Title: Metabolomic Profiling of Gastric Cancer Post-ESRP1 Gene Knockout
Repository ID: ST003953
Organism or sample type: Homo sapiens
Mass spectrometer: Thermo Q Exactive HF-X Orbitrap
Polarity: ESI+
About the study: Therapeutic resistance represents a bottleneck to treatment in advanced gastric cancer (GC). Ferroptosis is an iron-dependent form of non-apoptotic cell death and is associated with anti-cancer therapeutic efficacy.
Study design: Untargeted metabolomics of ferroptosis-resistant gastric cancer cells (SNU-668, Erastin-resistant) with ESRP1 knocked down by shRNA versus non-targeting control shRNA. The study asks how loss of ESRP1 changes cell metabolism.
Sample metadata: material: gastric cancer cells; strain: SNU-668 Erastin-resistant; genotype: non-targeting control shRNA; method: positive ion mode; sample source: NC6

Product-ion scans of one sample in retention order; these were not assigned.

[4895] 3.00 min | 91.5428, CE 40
82.0138:17 74.0467:8 73.0472:100 72.9372:13 71.0295:11 65.0391:34 62.0242:5 56.9654:6

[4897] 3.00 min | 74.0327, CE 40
72.0283:14 71.5300:18 71.0295:100 63.0229:6 62.5248:6 62.0243:41 57.0342:6 56.0501:6

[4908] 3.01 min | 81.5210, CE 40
79.0546:10 71.0295:100 62.0243:47

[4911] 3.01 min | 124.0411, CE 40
124.0389:100 119.0182:12 107.0795:49 106.0735:59 105.0679:15 102.0223:38 101.0254:32 84.0114:28 83.0157:13 80.0496:21

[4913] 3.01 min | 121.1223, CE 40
107.0731:41 104.0574:100 103.0548:73 95.0495:43 93.0703:95 91.0548:68 65.0388:68

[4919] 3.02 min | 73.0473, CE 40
73.0473:48 71.5303:12 71.0295:100 62.9906:4 62.5250:3 62.0243:36 61.0109:10 56.0498:5 55.0548:30

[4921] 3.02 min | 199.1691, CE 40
154.0414:100 119.0729:11 118.0651:11

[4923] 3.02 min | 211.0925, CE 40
147.0513:67 128.0195:100 110.0083:56 105.0031:42 86.9933:69 79.0662:29 70.0654:83 68.9827:33

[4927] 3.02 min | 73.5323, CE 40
72.0280:15 71.5303:17 71.0295:100 62.5251:8 62.0243:42 61.0110:12 56.0499:6 55.0548:28

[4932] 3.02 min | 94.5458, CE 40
82.0141:8 80.0349:4 72.0282:18 71.0295:100 67.0547:3 63.0230:7 62.0243:46

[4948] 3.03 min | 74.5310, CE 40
72.0282:77 71.5302:100 63.0231:23 62.5253:37 58.0296:12 57.0341:48 56.9654:11 56.0577:10 56.0500:27

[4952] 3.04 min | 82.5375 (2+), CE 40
100.0244:10 80.0347:3 72.0282:13 71.5302:18 71.0295:100 63.0230:5 62.5250:7 62.0243:43 55.0547:15
